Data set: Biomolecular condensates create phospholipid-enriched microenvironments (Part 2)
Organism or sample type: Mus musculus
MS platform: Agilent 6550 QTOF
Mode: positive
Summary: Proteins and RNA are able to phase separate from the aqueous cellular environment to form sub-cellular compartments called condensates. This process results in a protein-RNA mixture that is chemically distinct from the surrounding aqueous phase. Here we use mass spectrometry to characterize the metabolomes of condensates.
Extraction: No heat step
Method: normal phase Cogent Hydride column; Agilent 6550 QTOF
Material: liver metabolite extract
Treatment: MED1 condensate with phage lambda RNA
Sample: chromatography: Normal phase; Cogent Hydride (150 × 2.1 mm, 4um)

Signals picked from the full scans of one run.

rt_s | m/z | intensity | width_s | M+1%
689 | 226.2 | 3.1e5 | 8 | 16
689 | 239.2 | 4.6e4 | 8 | -
690 | 199.0 | 7.0e4 | 9 | -
692 | 613.2 | 5.2e5 | 10 | 25
692 | 143.1 | 2.2e5 | 8 | -
692 | 69.0 | 8.1e4 | 11 | -
693 | 288.2 | 1.6e5 | 8 | 17
693 | 319.0 | 5.1e4 | 10 | -
694 | 212.2 | 6.9e4 | 8 | -
695 | 124.1 | 2.6e5 | 9 | -
695 | 111.1 | 1.6e5 | 11 | -
695 | 138.1 | 1.1e5 | 9 | -
697 | 428.0 | 9.8e4 | 9 | -
697 | 720.1 | 4.3e4 | 7 | -
698 | 102.1 | 1.7e5 | 7 | -
698 | 190.2 | 8.5e4 | 6 | -
698 | 235.2 | 6.0e4 | 8 | -
699 | 216.1 | 7.2e4 | 8 | -
699 | 97.1 | 5.3e4 | 7 | -
702 | 315.1 | 4.4e5 | 11 | 11
702 | 177.1 | 6.6e4 | 9 | -
703 | 122.1 | 1.1e5 | 7 | -
703 | 629.2 | 4.3e4 | 8 | -
704 | 118.1 | 1.6e7 | 15 | 5
704 | 176.1 | 2.5e6 | 12 | 8
705 | 351.2 | 1.2e6 | 88 | 14
710 | 202.2 | 5.0e4 | 5 | -
711 | 337.9 | 4.9e4 | 8 | -
714 | 191.1 | 1.2e5 | 8 | -
717 | 59.1 | 2.5e5 | 124 | -
717 | 367.1 | 2.2e5 | 91 | 8
717 | 115.1 | 4.0e4 | 10 | -
719 | 277.1 | 8.1e4 | 8 | -
719 | 294.2 | 7.5e4 | 4 | -
721 | 205.1 | 5.5e4 | 8 | -
723 | 158.1 | 5.4e5 | 11 | 9
723 | 146.1 | 7.1e4 | 9 | -
723 | 216.2 | 5.0e4 | 11 | -
725 | 156.1 | 1.6e5 | 9 | -
725 | 202.2 | 1.6e5 | 9 | 12
726 | 144.1 | 1.5e6 | 10 | 7
726 | 138.1 | 1.7e5 | 10 | -
727 | 260.2 | 7.4e5 | 9 | 15
734 | 191.1 | 2.5e5 | 9 | 9
735 | 143.1 | 7.0e4 | 15 | -
751 | 365.2 | 1.1e5 | 112 | -
754 | 177.1 | 1.6e6 | 8 | 6
754 | 102.1 | 3.9e4 | 9 | -
755 | 173.1 | 1.1e5 | 56 | -
756 | 246.2 | 2.6e5 | 15 | 9
759 | 247.2 | 1.2e5 | 10 | 14
762 | 205.1 | 1.8e5 | 8 | 11
766 | 186.1 | 1.4e5 | 11 | -
773 | 248.1 | 9.1e4 | 7 | -
788 | 232.2 | 3.0e6 | 11 | 11
788 | 129.1 | 1.0e6 | 16 | 6
790 | 276.2 | 6.8e4 | 11 | -
806 | 489.1 | 7.0e4 | 9 | -
815 | 309.1 | 6.8e4 | 53 | -
819 | 224.1 | 5.6e5 | 23 | 13
819 | 304.2 | 3.8e4 | 8 | -
823 | 306.2 | 1.4e5 | 9 | -
826 | 261.1 | 4.0e5 | 8 | 17
826 | 262.1 | 9.9e4 | 9 | -
828 | 218.1 | 7.4e5 | 11 | 11
830 | 194.1 | 5.1e4 | 17 | -
832 | 276.1 | 1.8e5 | 9 | 15
832 | 290.2 | 6.4e4 | 9 | -
837 | 118.1 | 5.1e5 | 14 | 6
838 | 276.2 | 6.3e4 | 11 | -
838 | 100.1 | 4.4e4 | 10 | -
846 | 262.2 | 5.4e4 | 11 | -
859 | 248.2 | 8.0e5 | 10 | 11
859 | 249.1 | 4.5e4 | 274 | -
861 | 189.1 | 5.0e5 | 218 | -
862 | 371.1 | 1.4e5 | 244 | 17
870 | 204.1 | 5.7e6 | 11 | 9
882 | 141.1 | 6.8e4 | 15 | -
885 | 131.1 | 6.6e4 | 205 | -
886 | 247.1 | 1.3e5 | 294 | -
886 | 190.1 | 4.3e4 | 217 | -
887 | 292.1 | 5.0e5 | 357 | -
888 | 385.1 | 3.8e4 | 211 | -
909 | 162.1 | 7.7e6 | 12 | 6
917 | 147.1 | 6.8e4 | 17 | -
920 | 258.1 | 4.0e6 | 11 | 8
920 | 336.1 | 4.7e5 | 11 | 14
920 | 362.1 | 9.9e4 | 12 | -
971 | 307.1 | 6.0e6 | 309 | 12
1011 | 235.1 | 4.8e5 | 278 | 10
1043 | 294.1 | 3.5e6 | 327 | 16
1043 | 160.1 | 3.0e5 | 330 | -
1060 | 132.1 | 1.2e5 | 327 | -
1064 | 346.0 | 2.7e5 | 48 | 14
1064 | 930.2 | 5.2e4 | 58 | -
1067 | 638.1 | 6.3e4 | 51 | -
1094 | 146.1 | 9.6e4 | 16 | -
1102 | 133.1 | 1.0e5 | 23 | -
1107 | 147.1 | 1.3e5 | 25 | -
1150 | 367.1 | 1.8e5 | 173 | -
1158 | 337.1 | 9.7e4 | 60 | -
1159 | 359.0 | 3.9e4 | 54 | -
1161 | 160.1 | 5.2e5 | 21 | 10
1161 | 105.0 | 5.9e4 | 51 | -
1162 | 64.0 | 4.1e4 | 68 | -
1166 | 314.1 | 2.8e5 | 99 | -
1169 | 329.1 | 1.4e6 | 107 | -
1172 | 330.1 | 1.7e5 | 111 | -
1180 | 184.1 | 1.6e5 | 17 | -
1187 | 315.1 | 9.5e6 | 136 | 10
1260 | 295.1 | 2.3e5 | 165 | 11
1262 | 293.1 | 1.2e7 | 143 | -
1266 | 160.1 | 1.4e5 | 174 | -
1268 | 294.1 | 1.4e6 | 163 | -
1290 | 132.1 | 5.4e4 | 171 | -
1292 | 309.1 | 8.3e4 | 99 | -
1296 | 316.1 | 2.6e5 | 39 | 21
1297 | 307.1 | 3.9e6 | 172 | -
1317 | 353.2 | 4.7e4 | 171 | -
1324 | 351.2 | 1.8e6 | 175 | 15
1324 | 59.1 | 3.0e5 | 424 | -
1335 | 293.1 | 7.9e6 | 13 | -
1373 | 318.9 | 4.7e4 | 253 | -
1390 | 313.0 | 5.6e4 | 190 | -
1401 | 314.0 | 2.3e5 | 191 | -
1404 | 315.0 | 4.5e4 | 185 | -
1406 | 328.0 | 7.0e4 | 161 | -
1407 | 366.2 | 8.4e4 | 278 | 19
1410 | 294.1 | 4.4e5 | 27 | -
1412 | 365.2 | 5.2e5 | 279 | -
1427 | 350.2 | 5.9e4 | 196 | -
1431 | 236.0 | 5.1e4 | 164 | -
1432 | 358.0 | 4.7e4 | 212 | -
1435 | 235.1 | 3.0e5 | 125 | -
1446 | 307.1 | 8.2e6 | 179 | -
1446 | 292.1 | 1.0e6 | 160 | -
1446 | 294.1 | 4.9e5 | 22 | -
1447 | 309.1 | 1.8e5 | 179 | -
1454 | 308.1 | 9.5e5 | 178 | -
1459 | 174.1 | 5.1e4 | 179 | -
1460 | 294.1 | 6.3e5 | 14 | -
1467 | 329.1 | 3.0e5 | 108 | -
1474 | 294.1 | 9.6e5 | 15 | -
1489 | 235.1 | 2.1e5 | 70 | -
1527 | 293.1 | 1.1e7 | 124 | 11
1537 | 316.1 | 1.9e5 | 49 | 21
1551 | 329.1 | 4.7e5 | 109 | -
1553 | 315.1 | 2.3e6 | 45 | -
1553 | 314.1 | 9.3e4 | 206 | -
1554 | 330.1 | 6.1e4 | 160 | -
1561 | 317.1 | 5.3e4 | 26 | -
1566 | 315.1 | 2.4e6 | 30 | 11
1575 | 317.1 | 4.9e4 | 9 | -
1589 | 171.1 | 6.8e4 | 22 | 6
1594 | 170.1 | 2.1e6 | 9 | 9
1594 | 198.2 | 5.0e4 | 8 | 20
1595 | 208.1 | 2.7e5 | 5 | 4
1595 | 111.1 | 1.1e5 | 7 | 6
1595 | 184.1 | 6.6e4 | 6 | 15
1595 | 147.1 | 6.0e4 | 8 | -
1595 | 156.1 | 6.0e4 | 4 | 12
1596 | 136.9 | 7.6e5 | 4 | 2
1596 | 332.9 | 4.9e5 | 4 | 7
1596 | 234.9 | 4.7e5 | 4 | 21
1596 | 39.0 | 2.3e5 | 4 | -
1596 | 369.0 | 1.5e5 | 13 | 12
1596 | 528.8 | 1.4e5 | 4 | -
1596 | 626.8 | 1.2e5 | 4 | -
1596 | 265.2 | 9.5e4 | 6 | 17
1596 | 430.9 | 8.7e4 | 4 | -
1596 | 407.0 | 8.5e4 | 7 | 11
1596 | 265.1 | 6.5e4 | 4 | 25
1596 | 178.1 | 6.5e4 | 5 | 19
1596 | 530.8 | 6.0e4 | 4 | -
1596 | 628.8 | 6.0e4 | 4 | -
1596 | 444.9 | 4.9e4 | 6 | 13
1597 | 104.1 | 2.3e6 | 4 | 5
1597 | 134.1 | 2.5e5 | 5 | -
1597 | 156.1 | 7.5e4 | 9 | 10
1597 | 115.1 | 6.1e4 | 4 | 8
1597 | 102.1 | 5.5e4 | 3 | 10
1598 | 148.1 | 7.2e4 | 11 | 7
1598 | 176.1 | 3.8e4 | 4 | 14
1599 | 157.2 | 6.2e4 | 6 | 14
1599 | 184.1 | 5.0e4 | 7 | -
1601 | 111.1 | 4.9e4 | 6 | -
1603 | 117.1 | 5.2e4 | 7 | -
1603 | 176.1 | 4.0e4 | 11 | -
1604 | 59.1 | 2.9e5 | 14 | 3
1607 | 365.2 | 2.3e5 | 9 | 17
1608 | 351.2 | 4.3e5 | 15 | 16
1609 | 330.1 | 1.1e5 | 23 | -
1609 | 661.1 | 7.1e4 | 31 | -
1610 | 331.1 | 1.9e6 | 36 | 11
1610 | 345.1 | 5.5e5 | 32 | 13
1626 | 330.1 | 6.2e4 | 91 | -
1627 | 645.1 | 4.2e4 | 91 | -
1644 | 59.1 | 5.3e4 | 5 | -
